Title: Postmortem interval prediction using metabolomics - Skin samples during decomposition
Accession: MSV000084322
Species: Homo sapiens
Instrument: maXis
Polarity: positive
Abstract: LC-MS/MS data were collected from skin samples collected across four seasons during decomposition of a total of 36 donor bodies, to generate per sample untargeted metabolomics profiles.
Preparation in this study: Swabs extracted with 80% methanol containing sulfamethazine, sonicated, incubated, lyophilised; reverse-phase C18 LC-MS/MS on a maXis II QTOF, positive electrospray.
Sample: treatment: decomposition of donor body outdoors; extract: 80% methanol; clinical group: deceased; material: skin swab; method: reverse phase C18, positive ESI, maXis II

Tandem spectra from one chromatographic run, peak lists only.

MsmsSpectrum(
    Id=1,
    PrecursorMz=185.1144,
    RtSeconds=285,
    Mz=[185.1116,167.0631,167.0372,125.0466,119.9511,116.1052,104.0592,100.9825,81.0706],
    RelativeIntensity=[100,9,7,8,10,7,8,7,10]
)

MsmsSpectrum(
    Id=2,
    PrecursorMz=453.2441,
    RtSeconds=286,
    Mz=[451.2802,451.2346,433.2434,411.1264,362.1992,315.1551,312.1532,291.1105,288.1693,273.1276,269.1793,227.1207,217.0791,209.1062],
    RelativeIntensity=[68,100,29,26,28,29,26,27,28,29,28,28,30,27]
)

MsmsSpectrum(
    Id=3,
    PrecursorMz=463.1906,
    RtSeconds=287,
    Mz=[460.1865,447.3184,445.2545,390.1879,347.1070,317.1761,285.0884,241.1495,233.0822,231.1171,227.1083,170.0754,169.0801,139.1077],
    RelativeIntensity=[52,52,64,53,65,59,53,53,100,57,52,70,51,64]
)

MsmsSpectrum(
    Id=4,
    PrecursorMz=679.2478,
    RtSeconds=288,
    Mz=[677.4112,677.3580,659.3665,485.1257,366.1341,365.1942,365.1351,365.0396,363.1786,353.2160,349.1977,339.1103,338.1081,337.1045],
    RelativeIntensity=[3,5,3,4,19,5,100,4,5,4,5,4,11,62]
)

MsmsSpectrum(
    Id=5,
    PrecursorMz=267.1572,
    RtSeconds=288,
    Mz=[267.1568,265.2433,265.1338,251.1670,249.1757,249.1513,243.0176,231.1757,193.0815,163.0351,157.0161,123.0772,97.0976,93.0738],
    RelativeIntensity=[100,5,6,5,11,14,6,5,6,7,5,7,7,6]
)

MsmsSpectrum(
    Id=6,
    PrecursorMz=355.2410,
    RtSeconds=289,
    Mz=[355.2449,353.2236,353.1726,353.0931,277.2108,265.1697,237.2283,222.1230,209.1041,208.1381,205.1549,181.1235,162.1443,105.0289],
    RelativeIntensity=[100,30,20,11,11,9,9,14,9,9,13,12,10,9]
)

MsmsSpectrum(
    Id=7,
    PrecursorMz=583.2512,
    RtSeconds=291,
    Mz=[581.3759,581.3392,581.2917,580.3663,339.1006,338.1047,338.0719,337.2375,337.2099,337.1032,335.2145,269.1361,267.1503,260.9813],
    RelativeIntensity=[5,8,5,3,5,14,8,7,9,100,7,18,6,4]
)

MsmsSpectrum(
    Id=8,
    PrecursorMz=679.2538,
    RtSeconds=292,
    Mz=[677.3745,409.2661,367.1940,367.1452,366.1408,366.0826,365.1844,365.1337,363.1885,351.2095,338.1013,338.0577,337.1033,335.2190],
    RelativeIntensity=[4,3,4,4,25,4,4,100,3,4,5,3,51,4]
)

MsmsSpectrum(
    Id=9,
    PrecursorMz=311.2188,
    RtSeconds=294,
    Mz=[311.2170,309.1847,295.2222,294.1647,293.2066,276.2053,275.2032,194.1152,189.1147,173.1136,165.1326,119.0772,112.0571,109.1070],
    RelativeIntensity=[69,31,30,30,100,55,75,24,25,22,25,30,22,30]
)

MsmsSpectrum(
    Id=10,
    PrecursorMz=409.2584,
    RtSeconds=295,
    Mz=[409.2563,407.2507,407.2055,394.3242,390.2104,357.2133,339.1817,307.0875,295.1521,277.1765,168.1428,138.1003,99.0431,97.0642],
    RelativeIntensity=[100,6,8,4,3,4,6,4,4,3,3,3,3,5]
)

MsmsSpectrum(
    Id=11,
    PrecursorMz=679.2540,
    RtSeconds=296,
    Mz=[677.3680,677.2758,367.2061,367.1368,366.1350,366.0748,365.1328,363.1993,338.1080,337.1017],
    RelativeIntensity=[3,2,2,4,23,3,100,2,11,46]
)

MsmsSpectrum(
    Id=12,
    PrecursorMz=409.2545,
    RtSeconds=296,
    Mz=[409.2506,407.2167,407.1666,349.1532,321.2256,294.2373,232.1497,221.1019,217.1617,211.1329,160.9944,123.0412,116.0699,96.0502],
    RelativeIntensity=[100,7,7,7,8,6,6,6,6,9,7,6,6,7]
)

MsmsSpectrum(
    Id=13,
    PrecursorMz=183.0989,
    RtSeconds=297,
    Mz=[183.0972,168.0092,165.1107,165.0841,159.9702,159.9244,141.9636,140.9356,131.9702,113.9660,103.0749],
    RelativeIntensity=[100,5,15,27,41,4,17,14,17,28,18]
)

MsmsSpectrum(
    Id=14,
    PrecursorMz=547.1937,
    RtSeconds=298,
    Mz=[545.3495,545.2819,545.2325,531.2848,513.3232,428.2690,345.1754,338.1064,337.1028,337.0138,234.0888,233.0760,228.1284,95.0920],
    RelativeIntensity=[6,5,3,3,6,3,3,25,100,7,6,22,3,3]
)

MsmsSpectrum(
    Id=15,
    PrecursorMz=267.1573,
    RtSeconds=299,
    Mz=[267.1555,251.1287,250.1940,249.1849,247.0880,241.0734,238.1201,233.1561,226.2617,215.1829,177.0530,156.1060,99.0492,95.0850],
    RelativeIntensity=[100,5,6,6,6,8,6,7,6,8,5,6,7,7]
)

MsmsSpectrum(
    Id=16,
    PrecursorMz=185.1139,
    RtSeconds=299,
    Mz=[185.1142,169.0651,166.0900,159.0655],
    RelativeIntensity=[100,10,14,11]
)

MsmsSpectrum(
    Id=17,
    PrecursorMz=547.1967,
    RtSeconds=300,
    Mz=[545.3253,545.2379,544.3362,527.2822,339.1054,338.1081,337.1941,337.1034,337.0334,335.2118,331.2897,261.1078,233.0784,217.1457],
    RelativeIntensity=[10,4,4,3,4,21,3,100,5,4,3,8,27,3]
)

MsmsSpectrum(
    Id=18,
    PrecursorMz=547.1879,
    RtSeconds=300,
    Mz=[545.3522,545.3177,545.2669,527.3039,511.3302,339.1006,338.1012,337.1012,308.1017,307.0892,267.1490,261.1297,233.0777,189.1247],
    RelativeIntensity=[6,5,8,4,4,7,20,100,4,6,5,4,20,5]
)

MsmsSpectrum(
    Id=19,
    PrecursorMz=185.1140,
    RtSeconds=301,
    Mz=[167.1460,167.0832,139.1081,134.0363,121.0716,116.0787,112.0981],
    RelativeIntensity=[57,66,100,18,50,84,27]
)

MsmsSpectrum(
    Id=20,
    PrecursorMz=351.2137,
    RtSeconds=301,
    Mz=[351.2096,349.2036,315.1879,315.1668,290.2089,271.1567,264.1459,249.2036,247.0595,189.1057,183.1422,149.0921,105.0724,95.0524],
    RelativeIntensity=[100,20,8,7,6,7,6,7,7,7,6,7,7,7]
)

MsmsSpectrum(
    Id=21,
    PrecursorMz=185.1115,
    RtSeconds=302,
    Mz=[185.1145,167.1006,146.9602,129.0500,114.0265],
    RelativeIntensity=[100,62,32,23,25]
)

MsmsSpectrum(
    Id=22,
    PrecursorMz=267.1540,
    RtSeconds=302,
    Mz=[265.2579,263.0856,251.1891,251.1622,250.1325,249.1458,233.1289,233.0723,221.1659,215.1812,171.0488,123.0102,113.0994,99.0743],
    RelativeIntensity=[53,41,60,47,43,100,60,63,43,44,55,73,54,77]
)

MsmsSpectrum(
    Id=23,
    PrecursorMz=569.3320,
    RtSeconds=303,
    Mz=[567.3138,567.2853,567.2072,566.3813,551.3691,549.3157,338.1042,323.1903,307.1799,262.1091,261.1078,227.1251,203.1865,97.0643],
    RelativeIntensity=[100,100,36,63,42,42,51,40,34,33,88,64,32,38]
)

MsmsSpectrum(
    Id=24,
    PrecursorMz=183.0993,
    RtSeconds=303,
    Mz=[183.0977,177.9881,165.1161,165.0927,160.9623,159.9706,137.0924,116.0008,97.0611],
    RelativeIntensity=[100,19,20,13,8,14,22,20,12]
)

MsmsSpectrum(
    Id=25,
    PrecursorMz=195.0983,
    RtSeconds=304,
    Mz=[195.0946,179.0935,155.1027,151.1062,109.0635],
    RelativeIntensity=[100,14,20,12,13]
)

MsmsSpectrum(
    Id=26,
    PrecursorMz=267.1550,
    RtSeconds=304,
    Mz=[267.1524,265.1295,251.2011,249.1260,248.2469,248.1680,223.2117,193.0212,175.1321,153.0512,126.0855,99.0466,97.0486,93.0665],
    RelativeIntensity=[100,4,9,6,4,11,5,4,6,6,5,5,5,7]
)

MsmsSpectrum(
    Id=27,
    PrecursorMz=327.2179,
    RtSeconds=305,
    Mz=[325.1930,311.1905,310.2137,293.2012,275.2040,270.1305,265.2201,207.1382,196.1019,185.1010,179.1465,171.1011,151.0690,139.1199],
    RelativeIntensity=[47,45,50,94,80,37,35,100,34,43,33,76,41,35]
)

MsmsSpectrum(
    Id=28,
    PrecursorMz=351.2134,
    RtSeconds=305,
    Mz=[351.2111,349.2066,333.2993,315.2207,305.1827,276.1485,276.1003,275.1310,273.1454,226.1389,223.0613,222.0486,195.0904,123.0381],
    RelativeIntensity=[100,18,12,9,11,9,9,9,9,8,10,8,8,8]
)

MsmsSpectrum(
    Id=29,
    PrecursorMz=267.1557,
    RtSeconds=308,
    Mz=[267.1536,265.2546,265.1630,249.1373,221.1846,221.1548,220.0937,205.1476,157.0741,151.0898,125.0985,99.0867,99.0463],
    RelativeIntensity=[100,3,3,4,3,3,3,5,2,4,5,4,5]
)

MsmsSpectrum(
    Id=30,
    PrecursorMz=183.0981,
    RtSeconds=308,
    Mz=[183.0993,180.0241,165.0990,159.9676,141.0904,99.9463,95.0913],
    RelativeIntensity=[100,14,9,13,11,7,10]
)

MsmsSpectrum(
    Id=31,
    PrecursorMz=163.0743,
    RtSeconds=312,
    Mz=[163.0717,108.0552,107.0847,105.0348],
    RelativeIntensity=[100,20,17,53]
)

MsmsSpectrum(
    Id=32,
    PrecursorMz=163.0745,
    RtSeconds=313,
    Mz=[163.0728,105.0316,105.0086],
    RelativeIntensity=[100,89,21]
)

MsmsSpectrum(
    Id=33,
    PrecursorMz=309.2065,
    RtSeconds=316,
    Mz=[307.1230,293.2079,292.2051,291.1902,291.1198,278.1644,273.1803,207.1348,173.0955,165.0787,147.1177,109.0864,95.0544,85.0632],
    RelativeIntensity=[16,22,18,100,16,18,32,26,18,19,16,15,23,19]
)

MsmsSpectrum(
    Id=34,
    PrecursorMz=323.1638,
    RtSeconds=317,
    Mz=[323.1651,321.2022,321.1096,321.0831,308.1320,277.1808,263.0921,259.1666,230.1237,177.0814,176.0808,161.0518,151.0789,107.0527],
    RelativeIntensity=[100,57,7,7,7,6,5,8,6,8,29,6,8,6]
)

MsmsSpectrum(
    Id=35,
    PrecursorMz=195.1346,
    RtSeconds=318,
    Mz=[177.0821,177.0534,176.0938,166.0796,159.1174,150.1330,131.0643,119.0868,106.0298,96.0885,87.1149],
    RelativeIntensity=[25,100,43,56,47,43,38,37,46,42,16]
)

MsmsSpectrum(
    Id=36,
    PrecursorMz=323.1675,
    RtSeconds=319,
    Mz=[321.2044,307.1772,303.2845,279.1677,247.2485,233.1802,185.0864,176.0857,173.1008,159.0814,139.0596,133.0661,129.0826,93.0719],
    RelativeIntensity=[100,42,44,47,49,42,41,41,46,41,50,48,41,41]
)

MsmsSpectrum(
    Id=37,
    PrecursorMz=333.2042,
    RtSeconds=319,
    Mz=[331.1921,296.2246,291.1394,283.0172,280.2296,279.2324,273.0759,256.2245,207.1152,150.0646,149.0578,149.0301,148.1180,121.1010],
    RelativeIntensity=[74,7,7,7,7,12,7,8,7,18,100,10,8,7]
)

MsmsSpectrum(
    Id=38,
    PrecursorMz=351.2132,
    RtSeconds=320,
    Mz=[351.2098,349.2783,349.2133,349.1298,291.0378,262.0830,233.0764,231.0233,222.1142,221.1144,207.1026,193.1211,105.0273,85.0649],
    RelativeIntensity=[100,14,19,11,10,11,10,13,10,16,28,11,12,11]
)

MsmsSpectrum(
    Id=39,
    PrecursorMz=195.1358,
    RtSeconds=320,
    Mz=[195.1337,177.1332,159.1143,149.1311,149.0927,136.1188,133.1021,125.9695,125.0447,119.0824,109.0639,107.0788,105.0627,89.0601],
    RelativeIntensity=[100,19,13,20,14,14,21,20,27,21,19,34,16,20]
)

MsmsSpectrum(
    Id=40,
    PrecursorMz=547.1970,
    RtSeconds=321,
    Mz=[545.3483,545.2676,528.3226,365.1382,338.1060,337.2266,337.1017,337.0519,336.2124,335.2065,234.0803,233.0771,213.1157,115.9582],
    RelativeIntensity=[9,5,4,4,16,4,100,10,4,15,3,28,5,3]
)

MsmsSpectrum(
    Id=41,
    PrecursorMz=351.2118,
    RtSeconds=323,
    Mz=[351.2071,349.1841,339.1730,335.2078,334.2073,333.3053,309.1914,301.9884,262.2330,261.2226,255.1940,180.1002,166.9603,149.0391],
    RelativeIntensity=[100,17,19,31,17,16,26,18,17,21,17,16,17,16]
)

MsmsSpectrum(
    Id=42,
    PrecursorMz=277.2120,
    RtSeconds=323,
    Mz=[277.2150,259.1945,233.1352,232.1601,219.2134,179.1524,165.0803,161.1194,135.1100,135.0951,125.1034,121.0980,109.1032,99.0448],
    RelativeIntensity=[100,14,20,15,16,12,20,26,16,18,28,23,20,31]
)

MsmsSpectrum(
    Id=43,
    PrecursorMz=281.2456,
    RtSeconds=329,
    Mz=[265.2516,264.1958,263.2338,253.2527,245.2263,226.0201,197.1541,193.1431,179.1426,175.1352,123.1188,111.1140,97.1008,97.0648],
    RelativeIntensity=[58,63,53,61,66,52,88,66,66,60,49,49,100,70]
)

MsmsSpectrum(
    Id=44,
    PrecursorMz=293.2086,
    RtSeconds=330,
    Mz=[293.2065,277.2109,277.1773,275.1602,261.0595,215.1799,201.1646,197.1415,179.0685,178.1277,171.1017,167.1428,149.0208,101.0934],
    RelativeIntensity=[100,8,5,4,4,3,3,3,5,3,3,4,4,5]
)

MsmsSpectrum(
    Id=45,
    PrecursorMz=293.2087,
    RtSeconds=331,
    Mz=[293.2072,291.1936,277.2132,276.1887,267.2472,259.2145,247.1215,233.2224,179.1431,177.0522,167.1458,165.1258,165.0688,149.0536],
    RelativeIntensity=[100,18,18,13,10,11,14,9,11,9,10,12,10,11]
)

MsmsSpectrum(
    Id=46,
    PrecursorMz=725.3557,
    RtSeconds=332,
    Mz=[725.3468,723.4755,723.4038,723.3364,722.4854,431.2430,412.2344,411.2396,411.1375,385.2086,337.1013,335.1882,334.1981,267.1545],
    RelativeIntensity=[5,9,6,5,5,5,29,100,6,5,23,5,5,5]
)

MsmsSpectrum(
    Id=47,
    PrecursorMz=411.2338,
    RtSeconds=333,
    Mz=[393.2347,391.2093,373.2245,292.2379,261.0411,238.1690,231.0343,203.0106,172.9868,168.0397,133.1019,113.0964,99.0360,95.0507],
    RelativeIntensity=[79,97,75,87,72,100,84,84,83,89,75,73,85,85]
)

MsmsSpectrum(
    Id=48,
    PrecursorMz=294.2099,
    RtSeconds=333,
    Mz=[277.2029,275.1871,241.1908,187.1110,165.1629,163.1166,150.0616,138.1012,125.0882,121.0769,120.0623,109.1054,99.0831,91.0306],
    RelativeIntensity=[52,100,32,35,36,45,30,32,30,45,37,41,56,34]
)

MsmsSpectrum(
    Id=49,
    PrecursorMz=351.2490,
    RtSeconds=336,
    Mz=[349.1987,349.1682,278.2038,277.2162,261.2161,241.2048,233.0798,233.0350,223.0999,179.1431,161.1405,151.0944,123.0091,111.0506],
    RelativeIntensity=[44,12,11,21,24,15,100,23,13,28,13,10,10,11]
)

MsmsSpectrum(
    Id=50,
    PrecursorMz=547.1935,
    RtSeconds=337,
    Mz=[545.3444,545.1786,339.1099,338.2375,338.1038,337.2269,337.1849,337.1000,261.1082,234.0881,234.0592,233.0792,233.0357,177.1716],
    RelativeIntensity=[12,3,4,4,16,8,3,100,6,3,10,25,3,3]
)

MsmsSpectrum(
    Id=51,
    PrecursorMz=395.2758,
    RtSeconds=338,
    Mz=[395.2751,393.2647,393.2336,390.1895,379.2404,373.1988,337.1039,247.0831,240.1133,191.1371,181.1011,160.9882,141.1300,109.0653],
    RelativeIntensity=[100,41,34,21,28,19,25,17,22,19,23,20,20,20]
)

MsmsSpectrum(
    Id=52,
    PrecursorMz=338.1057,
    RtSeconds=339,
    Mz=[338.1079,336.2148,181.0824],
    RelativeIntensity=[100,3,3]
)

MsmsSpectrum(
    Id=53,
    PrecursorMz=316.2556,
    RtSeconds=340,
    Mz=[297.2388,280.2332,279.2310,175.0963,159.1030,150.0624,149.0592,123.1207,105.0333,95.0885],
    RelativeIntensity=[9,4,19,4,2,14,100,2,7,2]
)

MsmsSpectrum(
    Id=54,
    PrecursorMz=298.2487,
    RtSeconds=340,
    Mz=[296.1325,287.0471,281.2486,280.2336,279.2325,261.2064,257.2462,209.1474,183.1077,179.1316,127.1076,118.0920,101.0954,95.0887],
    RelativeIntensity=[19,16,29,29,100,22,20,22,14,16,18,14,15,34]
)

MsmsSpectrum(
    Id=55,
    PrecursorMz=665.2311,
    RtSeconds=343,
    Mz=[663.4371,663.3599,663.2949,395.2643,353.2014,353.1242,352.1232,351.2172,351.1889,351.1192,351.0380,338.1043,337.1000,133.0815],
    RelativeIntensity=[5,5,4,8,4,3,16,3,3,100,5,11,54,3]
)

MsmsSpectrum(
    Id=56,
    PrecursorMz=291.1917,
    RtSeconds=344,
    Mz=[291.1899,275.1921,274.2159,273.1907,262.2177,262.1762,237.2128,193.1256,179.1495,165.0964,121.1004,111.0781,111.0455,91.0528],
    RelativeIntensity=[100,5,3,6,4,3,4,3,3,3,3,3,3,4]
)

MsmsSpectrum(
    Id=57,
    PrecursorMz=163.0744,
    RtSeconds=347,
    Mz=[163.0718,105.0332,105.0128],
    RelativeIntensity=[100,30,14]
)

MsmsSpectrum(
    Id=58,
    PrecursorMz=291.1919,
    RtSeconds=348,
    Mz=[291.1895,289.1521,275.1986,255.2352,247.2003,246.2299,245.1909,221.0828,203.1375,179.0843,163.1296,116.9875,107.0727,83.0874],
    RelativeIntensity=[100,18,11,10,12,14,14,11,10,12,12,11,10,14]
)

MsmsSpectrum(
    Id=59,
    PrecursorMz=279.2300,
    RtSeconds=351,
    Mz=[262.2259,261.2199,244.2201,243.2076,204.0468,190.1650,182.9969,151.1482,137.1301,123.0826,121.1033,119.0883,97.0685,95.0887],
    RelativeIntensity=[93,54,69,53,52,50,53,54,100,56,70,64,51,98]
)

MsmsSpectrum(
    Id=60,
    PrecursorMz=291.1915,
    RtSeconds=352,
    Mz=[291.1908,289.2227,289.0771,284.1577,275.1935,267.0360,264.2026,255.1522,219.2124,178.1336,161.1054,123.0682,110.1029,107.0361],
    RelativeIntensity=[100,7,5,4,5,4,6,4,4,4,4,4,4,3]
)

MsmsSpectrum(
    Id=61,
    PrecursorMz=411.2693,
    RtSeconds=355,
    Mz=[411.2671,393.2632,371.1645,295.1529,282.1266,281.1338,281.0938,269.1374,241.1015,212.1256,169.0433,159.1177,135.0788,107.0899],
    RelativeIntensity=[100,9,7,10,12,39,16,15,14,7,35,7,7,7]
)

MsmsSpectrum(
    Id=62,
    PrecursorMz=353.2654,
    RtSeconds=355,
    Mz=[353.2638,331.2988,307.1825,279.2270,261.2056,251.2352,245.2371,243.0934,188.1212,183.1332,169.1573,135.1160,125.0119,109.0985],
    RelativeIntensity=[100,9,8,9,8,22,12,7,8,33,12,17,9,10]
)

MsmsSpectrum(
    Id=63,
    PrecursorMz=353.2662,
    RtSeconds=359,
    Mz=[353.2621,351.3040,351.1874,336.3156,334.1962,279.2342,279.2056,209.1605,183.1312,175.1044,163.1424,135.0885,123.1125,79.0223],
    RelativeIntensity=[100,13,12,14,16,15,17,12,15,12,11,13,12,11]
)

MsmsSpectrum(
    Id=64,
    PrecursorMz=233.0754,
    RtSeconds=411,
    Mz=[233.2388,233.0767],
    RelativeIntensity=[14,100]
)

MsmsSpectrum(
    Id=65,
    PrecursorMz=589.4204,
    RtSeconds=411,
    Mz=[589.4230,587.4167,586.4409,454.9621,427.3441,411.3233,410.3564,409.3456,385.3040,382.2729,355.2638,243.1033,163.0802,95.0867],
    RelativeIntensity=[100,5,2,2,2,2,1,12,1,1,1,1,2,2]
)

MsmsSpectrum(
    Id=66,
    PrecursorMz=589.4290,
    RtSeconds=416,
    Mz=[589.4268,587.3959,586.3925,555.3682,537.3898,525.7365,459.0484,411.3495,409.3469,349.2039,227.1198,200.0950,183.0989,177.1603],
    RelativeIntensity=[100,2,1,1,1,1,1,1,1,1,1,1,1,1]
)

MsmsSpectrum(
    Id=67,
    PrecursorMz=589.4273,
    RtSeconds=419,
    Mz=[589.4270,587.4121,587.3403,552.4604,547.4749,411.3730,411.3487,341.2424,337.1053,319.1502,255.1560,228.1263,151.0322,90.0531],
    RelativeIntensity=[100,3,3,2,2,3,3,2,7,2,2,2,1,2]
)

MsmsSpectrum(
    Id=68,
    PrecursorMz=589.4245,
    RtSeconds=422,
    Mz=[589.4275,587.3845,586.4396,481.1134,427.3496,411.3636,410.3461,410.2986,409.3477,338.1071,223.1210,195.1405,187.0585,85.0611],
    RelativeIntensity=[100,1,1,1,3,3,4,1,15,2,1,1,1,1]
)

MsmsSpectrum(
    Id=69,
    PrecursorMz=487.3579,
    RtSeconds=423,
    Mz=[487.3533,485.3408,485.1165,484.2710,471.3352,433.3096,340.2632,327.2940,299.2152,259.1270,225.1233,191.1795,137.0369,95.0897],
    RelativeIntensity=[100,28,9,7,5,6,5,5,5,6,6,6,5,6]
)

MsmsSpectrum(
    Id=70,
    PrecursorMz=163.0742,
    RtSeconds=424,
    Mz=[163.0737,105.0360],
    RelativeIntensity=[100,27]
)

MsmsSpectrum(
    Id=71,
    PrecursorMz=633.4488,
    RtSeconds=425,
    Mz=[633.4552,631.4069,630.4283,612.4297,479.2435,439.3739,411.2700,349.2205,338.1091,337.1050,335.2250,319.1735,178.1168,141.0716],
    RelativeIntensity=[100,12,3,4,4,4,4,3,6,15,3,3,4,4]
)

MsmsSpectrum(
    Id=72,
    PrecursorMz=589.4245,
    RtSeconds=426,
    Mz=[589.4274,587.3494,587.2806,586.4827,573.4136,572.4517,413.3605,411.3460,385.2868,337.0998,217.1704,199.0790,175.0941,168.0912],
    RelativeIntensity=[100,12,4,4,6,4,4,10,4,20,3,4,4,4]
)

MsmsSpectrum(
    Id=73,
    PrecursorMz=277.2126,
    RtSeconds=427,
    Mz=[277.2128,267.8262,265.2686,261.2356,233.1190,204.0928,149.0106,143.1073,109.1037],
    RelativeIntensity=[100,4,3,2,5,5,7,4,7]
)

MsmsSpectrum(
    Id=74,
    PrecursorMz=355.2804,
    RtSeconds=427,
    Mz=[355.2778,353.3050,353.2673,338.3460,337.2772,331.2915,321.2084,281.1188,246.2155,165.1611,109.0835,93.0701,90.0561,77.0103],
    RelativeIntensity=[100,5,10,13,6,7,5,4,4,4,4,4,6,5]
)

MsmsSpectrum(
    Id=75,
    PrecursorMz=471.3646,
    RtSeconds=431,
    Mz=[455.3317,455.2685,455.2393,437.3427,285.2424,261.1008,261.0757,233.0826,227.1225,204.1022,197.0817,189.1074,189.0781,143.1037],
    RelativeIntensity=[100,54,36,75,57,43,52,47,54,41,36,62,40,39]
)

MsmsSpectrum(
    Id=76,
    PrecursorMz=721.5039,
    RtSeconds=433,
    Mz=[721.4971,719.4830,719.4642,718.4364,605.3780,577.2917,419.2572,417.2145,407.2329,380.2560,366.1422,365.1370,363.2846,337.1108],
    RelativeIntensity=[100,25,25,7,8,8,7,6,6,6,11,30,7,11]
)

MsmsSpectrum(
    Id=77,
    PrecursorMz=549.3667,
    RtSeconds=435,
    Mz=[549.3719,547.3555,546.4125,546.3770,421.2185,351.2625,338.1038,337.1015,337.0650,336.9978,319.2216,309.1323,199.0362,195.0840],
    RelativeIntensity=[100,31,5,9,6,4,6,25,4,3,5,4,3,4]
)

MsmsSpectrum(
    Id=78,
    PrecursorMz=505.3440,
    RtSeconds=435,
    Mz=[505.3485,503.3281,502.3791,465.3182,465.2809,357.2648,337.1542,327.2052,321.0674,294.2289,211.1395,196.1394,177.1095,98.0598],
    RelativeIntensity=[100,9,9,6,3,3,4,3,3,3,3,4,4,3]
)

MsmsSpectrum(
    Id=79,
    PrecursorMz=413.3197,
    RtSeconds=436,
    Mz=[413.3215,411.3670,396.3715,395.3652,393.3662,343.2488,299.2591,279.2321,257.2250,173.1265,173.0901,159.1020,123.1189,107.0855],
    RelativeIntensity=[100,11,3,8,4,3,4,3,3,4,3,3,2,4]
)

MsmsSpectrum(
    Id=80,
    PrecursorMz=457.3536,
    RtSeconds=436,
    Mz=[457.3510,455.3490,455.2468,439.3490,438.3483,437.3467,437.3101,422.3462,422.3145,421.3368,421.2928,271.1516,231.1396,133.0990],
    RelativeIntensity=[31,100,5,21,6,5,4,5,4,10,4,4,5,3]
)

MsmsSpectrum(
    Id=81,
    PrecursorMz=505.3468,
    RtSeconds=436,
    Mz=[505.3491,503.3524,503.2514,502.3845,485.3167,467.3784,467.3301,467.2647,287.0979,279.2206,223.1035,127.0723,124.1280,87.0493],
    RelativeIntensity=[100,6,3,10,6,5,4,4,4,5,5,4,3,3]
)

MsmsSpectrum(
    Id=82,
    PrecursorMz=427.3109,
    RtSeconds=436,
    Mz=[427.3051,425.2590,411.3627,410.2994,409.3253,340.2887,324.2337,321.2285,271.2090,211.1469,185.1272,165.0944,163.0403,135.0757],
    RelativeIntensity=[100,9,14,10,8,8,8,9,11,9,8,9,9,8]
)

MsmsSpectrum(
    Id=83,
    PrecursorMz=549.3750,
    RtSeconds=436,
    Mz=[549.3774,547.4034,547.3596,547.2688,546.3972,545.4012,338.1145,337.2931,337.0981,337.0617,319.2162,312.2513,306.1864,251.1631],
    RelativeIntensity=[100,35,16,4,87,7,8,5,27,7,5,5,5,4]
)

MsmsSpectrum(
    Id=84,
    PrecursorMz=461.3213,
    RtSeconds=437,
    Mz=[461.3220,459.3675,459.3195,458.3688,444.3533,441.3349,440.3467,427.3427,422.3369,298.1734,179.1525,149.1287,137.0918,105.0749],
    RelativeIntensity=[100,6,5,7,7,5,7,5,7,5,6,6,5,4]
)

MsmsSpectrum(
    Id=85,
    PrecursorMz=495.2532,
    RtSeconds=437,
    Mz=[495.2547,493.3341,492.3579,480.4010,479.3973,479.3615,439.1932,416.3281,415.2532,393.3021,270.1389,199.1066,177.1122,139.0855],
    RelativeIntensity=[100,29,5,5,15,13,15,5,6,6,5,5,11,5]
)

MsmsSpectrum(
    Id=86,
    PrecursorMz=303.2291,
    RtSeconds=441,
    Mz=[301.2509,301.1447,301.0681,285.2585,259.2414,251.1733,212.2260,201.1406,174.1232,145.0874,107.0716,89.0248],
    RelativeIntensity=[70,67,41,49,100,41,59,52,72,46,59,33]
)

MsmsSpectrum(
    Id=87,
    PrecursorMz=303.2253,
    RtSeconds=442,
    Mz=[303.2245,301.2912,301.1311,285.1393,283.3044,278.2714,187.0978,161.1256,107.0683],
    RelativeIntensity=[92,18,21,19,18,17,18,18,100]
)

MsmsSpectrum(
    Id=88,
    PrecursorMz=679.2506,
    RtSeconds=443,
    Mz=[677.4951,677.4420,677.3534,676.4595,625.4184,438.2721,367.1413,366.1392,365.1338,365.0703,339.1028,338.1093,337.1039,325.2664],
    RelativeIntensity=[4,13,3,2,3,3,4,18,100,8,4,15,47,3]
)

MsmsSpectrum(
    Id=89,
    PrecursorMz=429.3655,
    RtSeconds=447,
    Mz=[427.3618,427.3054,412.3604,411.3647,411.3227,409.3492,393.3513,355.2491,299.1408,229.1964,191.1706,136.0892,107.0894,95.0859],
    RelativeIntensity=[37,100,65,55,23,21,38,20,19,25,19,20,29,30]
)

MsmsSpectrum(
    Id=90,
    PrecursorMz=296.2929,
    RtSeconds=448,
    Mz=[296.2939,279.2073,278.2248,239.1422,238.2236,205.1665,184.1748,181.0787,169.1079,153.1261,98.1110,97.1033,97.0706,95.0845],
    RelativeIntensity=[100,31,16,15,16,15,18,17,14,16,15,19,15,23]
)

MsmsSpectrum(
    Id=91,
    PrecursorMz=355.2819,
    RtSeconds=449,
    Mz=[353.2756,353.1252,335.2995,332.3061,331.2979,287.2564,265.2523,263.2320,253.0072,245.2408,203.1741,169.1137,161.1342,91.0355],
    RelativeIntensity=[70,73,70,57,90,52,100,89,53,59,60,50,56,49]
)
